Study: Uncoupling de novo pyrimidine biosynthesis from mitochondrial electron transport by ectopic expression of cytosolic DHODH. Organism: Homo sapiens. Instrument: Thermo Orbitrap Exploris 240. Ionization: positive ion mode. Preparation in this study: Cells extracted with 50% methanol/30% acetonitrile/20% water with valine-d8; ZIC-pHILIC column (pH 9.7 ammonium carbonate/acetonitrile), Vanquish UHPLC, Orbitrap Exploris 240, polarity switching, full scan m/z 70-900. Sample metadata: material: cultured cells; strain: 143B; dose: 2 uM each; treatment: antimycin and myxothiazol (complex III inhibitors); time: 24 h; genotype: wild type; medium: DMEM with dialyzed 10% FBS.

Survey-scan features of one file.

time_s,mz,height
625,243.158,2.3e5
625,789.078,1.3e5
625,213.639,6.0e4
627,164.930,1.4e5
627,318.912,6.3e4
627,401.025,6.0e4
627,234.077,2.7e5
627,262.907,1.5e5
627,203.007,9.8e4
627,744.498,7.8e4
627,340.894,6.8e4
628,835.152,8.1e4
628,842.203,6.8e4
630,146.165,2.0e5
630,789.012,1.3e5
630,373.015,7.9e4
631,70.065,2.3e5
631,297.020,5.9e4
632,344.185,1.9e5
632,155.079,1.5e5
632,331.043,1.4e5
632,177.061,1.2e5
632,275.038,1.2e5
632,845.012,7.8e4
633,115.087,7.8e5
633,882.807,9.7e4
634,845.369,7.4e4
634,857.771,6.0e4
635,713.132,1.2e5
635,704.973,1.1e5
635,845.154,9.2e4
635,788.745,9.0e4
635,897.148,7.0e4
636,656.088,2.4e5
636,581.042,1.6e5
636,835.228,9.8e4
636,581.005,9.8e4
636,659.825,6.7e4
637,422.036,1.4e5
637,723.598,8.6e4
637,845.298,7.8e4
638,405.010,5.4e5
638,603.024,4.0e5
638,545.968,2.2e5
638,625.006,1.1e5
638,137.067,6.1e4
639,563.978,4.4e5
639,567.962,2.5e5
639,562.994,1.5e5
639,721.946,7.8e4
639,678.072,7.6e4
639,583.926,7.6e4
639,659.922,6.3e4
640,545.980,9.3e5
640,596.945,2.0e5
640,723.731,1.1e5
640,620.944,7.1e4
640,739.762,6.8e4
641,161.128,4.1e5
641,561.944,2.2e5
641,643.944,1.3e5
641,585.960,1.1e5
641,882.880,8.7e4
641,621.975,6.6e4
642,699.962,1.6e5
642,621.942,8.0e4
642,569.056,7.5e4
642,659.902,6.5e4
642,643.959,6.1e4
642,144.102,6.1e4
643,788.945,1.2e5
643,546.983,1.0e5
643,835.074,7.4e4
643,567.949,6.3e4
643,196.118,2.7e5
643,842.203,7.3e4
644,833.209,6.2e4
645,139.018,1.4e5
645,739.637,7.0e4
645,775.639,6.2e4
646,138.068,1.1e5
647,137.073,2.2e5
647,777.187,6.2e4
648,705.223,7.6e4
650,739.511,6.5e4
651,833.354,6.0e4
652,882.807,9.7e4
653,420.970,7.5e4
655,164.930,1.5e5
655,156.981,6.7e4
658,137.073,3.0e5
658,137.075,8.2e4
658,217.950,7.5e4
658,137.074,9.1e4
659,262.907,2.5e5
659,142.948,2.4e5
659,318.912,1.4e5
659,309.973,9.8e4
659,833.066,8.0e4
659,240.925,6.2e4
660,789.012,6.1e4
661,128.954,9.8e4
662,246.181,1.1e6
662,97.991,1.9e5
662,178.059,5.9e4
663,340.894,1.4e5
663,882.807,7.7e4
663,276.931,6.0e4
664,255.098,3.7e5
664,418.881,1.1e5
665,777.110,8.0e4
665,897.301,7.0e4
665,337.944,7.0e4
665,882.521,6.1e4
666,302.976,7.5e4
666,236.909,6.2e4
667,251.989,8.5e4
667,897.149,6.0e4
667,277.927,5.8e4
668,255.018,1.0e5
668,572.863,6.7e4
671,841.534,8.6e4
672,714.811,1.4e5
672,841.785,1.3e5
672,111.055,7.8e4
672,882.664,7.7e4
673,188.176,1.0e5
674,322.077,5.1e5
674,344.059,2.0e5
674,835.152,6.9e4
674,465.018,1.1e5
674,746.086,9.5e4
674,852.479,6.2e4
675,194.085,1.1e6
675,169.095,4.1e5
675,108.056,1.1e5
675,289.054,1.0e5
675,147.109,7.8e4
675,788.878,7.3e4
675,833.352,7.3e4
675,777.861,7.1e4
676,209.033,1.3e5
677,110.071,4.8e5
677,146.165,3.5e5
677,191.077,2.7e5
677,156.079,1.4e5
677,367.165,1.2e5
677,102.091,9.8e4
677,129.102,8.6e4
677,244.059,8.4e4
677,148.110,7.3e4
677,667.130,7.0e4
677,777.186,6.8e4
677,331.165,5.9e4
678,469.182,2.2e5
678,72.081,1.5e5
678,340.190,1.1e5
678,491.164,9.0e4
678,345.047,8.3e4
678,191.103,8.2e4
678,157.074,8.0e4
678,210.109,7.8e4
678,89.107,7.0e4
678,99.092,6.2e4
678,824.087,6.0e4
678,405.025,5.9e4
678,813.548,5.8e4
679,367.041,2.8e5
679,253.023,2.8e5
679,293.218,9.7e4
679,378.997,8.1e4
679,389.023,7.8e4
679,147.109,7.7e4
679,894.951,6.9e4
680,84.081,5.0e5
680,521.023,3.6e5
680,323.077,3.2e5
680,645.146,1.6e5
680,882.736,1.1e5
680,813.821,8.0e4
680,218.186,7.0e4
680,158.165,6.3e4
680,775.211,6.3e4
681,345.059,9.2e5
681,543.005,1.6e5
681,226.086,1.2e5
681,777.110,9.9e4
681,521.010,6.2e4
681,823.953,6.0e4
681,212.100,6.0e4
682,499.041,4.5e5
682,128.071,1.3e5
682,355.155,1.1e5
682,882.593,7.4e4
682,147.117,6.7e4
682,367.029,5.9e4
683,361.024,1.0e5
683,894.902,1.0e5
684,696.988,8.1e4
684,675.005,7.7e4
685,157.080,4.8e5
685,778.437,9.9e4
688,882.665,8.0e4
688,894.801,6.0e4
691,778.306,6.8e4
691,896.950,5.8e4
692,897.150,9.3e4
692,434.850,7.5e4
692,852.239,7.5e4
693,275.913,1.5e5
693,882.808,8.7e4
693,456.832,7.3e4
694,104.071,1.0e6
694,852.478,1.0e5
694,882.878,6.1e4
694,894.750,5.9e4
695,833.279,6.8e4
695,777.661,5.9e4
695,813.638,5.9e4
697,852.383,1.2e5
697,882.592,7.0e4
697,882.950,6.3e4
698,777.729,7.2e4
698,714.559,6.3e4
699,387.961,1.2e5
699,786.776,7.1e4
699,777.032,7.0e4
699,337.944,6.7e4
699,409.942,5.9e4
701,175.119,1.3e5
701,894.850,9.8e4
701,813.684,7.0e4
702,252.163,3.5e5
703,410.041,8.9e4
703,777.263,6.9e4
704,854.286,7.4e4
704,833.208,6.1e4
705,897.048,9.7e4
705,821.594,8.9e4
705,852.429,8.7e4
705,340.268,8.0e4
705,780.175,6.0e4
705,833.137,5.9e4
706,852.333,8.7e4
706,882.664,8.7e4
706,894.899,6.4e4
707,88.076,1.6e5
708,563.925,8.3e4
710,852.524,6.3e4
712,896.999,6.8e4
713,833.137,6.4e4
713,841.618,6.3e4
714,894.800,8.7e4
714,882.878,7.0e4
714,833.208,6.1e4
715,897.301,6.3e4
716,895.049,6.4e4
717,897.149,1.1e5
718,813.591,7.8e4
718,852.238,6.7e4
718,894.849,6.3e4
719,276.931,7.2e4
721,841.952,1.1e5
722,895.000,8.5e4
723,285.200,6.6e4
724,882.594,6.3e4
725,894.949,7.4e4
728,833.280,9.0e4
729,728.807,6.1e4
730,777.728,6.3e4
730,813.637,5.9e4
732,156.991,2.5e5
732,115.964,1.5e5
732,273.917,1.1e5
732,158.986,1.1e5
732,833.208,7.2e4
732,97.040,6.7e4
732,117.960,5.8e4
733,894.800,7.5e4
736,254.949,6.1e4
738,277.199,2.1e5
742,339.264,3.0e5
743,842.035,7.9e4
744,315.942,1.6e5
744,897.148,7.5e4
744,760.784,7.1e4
746,104.071,9.6e5
747,214.927,6.8e4
749,552.845,1.0e5
749,139.123,9.3e4
749,411.918,7.3e4
752,397.993,1.1e5
756,894.799,7.9e4
757,193.998,1.0e6
757,416.873,1.1e5
759,394.891,6.3e4
762,104.071,9.1e5
763,178.975,1.0e5
765,408.855,1.1e5
765,882.808,7.1e4
766,852.382,6.7e4
768,431.909,1.1e5
772,193.998,1.0e6
772,222.029,8.6e4
775,255.945,2.4e5
777,833.137,7.2e4
780,566.845,1.5e5
780,104.071,9.7e5
780,374.906,1.8e5
780,353.939,1.3e5
780,415.931,7.9e4
780,841.701,7.0e4
783,354.940,1.2e5
784,194.085,9.2e5
784,409.853,1.2e5
784,289.237,6.5e4
785,841.869,8.7e4
785,606.801,7.3e4
786,880.827,6.9e4
787,704.864,2.9e5
789,193.998,1.1e6
789,584.819,1.2e5
789,290.944,8.9e4
791,574.827,8.4e4
792,314.944,9.0e4
792,296.971,7.4e4
792,742.810,6.4e4
793,552.858,9.7e4
793,833.065,7.5e4
793,376.893,6.5e4
794,393.920,9.4e4
794,115.123,9.0e4
795,528.899,1.1e6
795,259.966,1.1e5
796,257.978,3.0e5
797,369.962,8.3e4
798,240.144,1.7e5
799,392.915,1.7e5
799,390.882,1.1e5
799,588.827,8.9e4
800,158.961,1.3e5
800,414.863,8.5e4
800,585.817,8.0e4
801,408.893,5.9e4
802,282.991,5.9e4
805,194.085,9.7e5
806,572.851,1.4e5
807,280.994,3.7e5
807,235.966,2.2e5
808,425.882,7.1e4
810,89.060,9.0e4
811,245.211,6.1e4
812,430.837,8.7e4
813,550.869,2.3e5
813,157.988,8.9e4
814,213.095,6.1e4
816,550.881,9.9e5
816,726.847,2.8e5
818,171.113,9.9e5
818,194.085,9.6e5
820,177.975,9.2e4
820,176.976,6.3e4
821,239.967,1.9e5
821,390.891,8.0e4
821,100.077,5.9e4
823,273.955,9.4e4
823,841.618,6.6e4
824,841.869,6.4e4
824,212.100,6.0e4
824,274.915,6.0e4
825,123.040,1.8e5
826,396.887,2.2e5
826,574.840,7.1e4
829,398.875,8.8e4
830,194.085,8.8e5
830,412.864,1.1e5
830,277.927,1.0e5
830,236.909,7.9e4
831,163.133,1.1e5
832,279.960,6.4e4
834,104.071,8.2e5
834,247.227,2.7e5
834,264.253,9.1e4
834,176.975,8.4e4
834,594.832,7.5e4
834,412.873,7.3e4
835,257.948,7.5e4
837,171.113,1.1e6
839,748.830,2.0e5
839,302.976,1.3e5
840,418.869,8.0e4
840,378.285,7.3e4
840,572.863,6.5e5
840,770.811,1.5e5
840,420.857,8.1e4
840,610.810,6.0e4
841,594.845,4.6e5
841,434.846,6.5e4
842,792.793,8.9e4
842,814.775,8.7e4
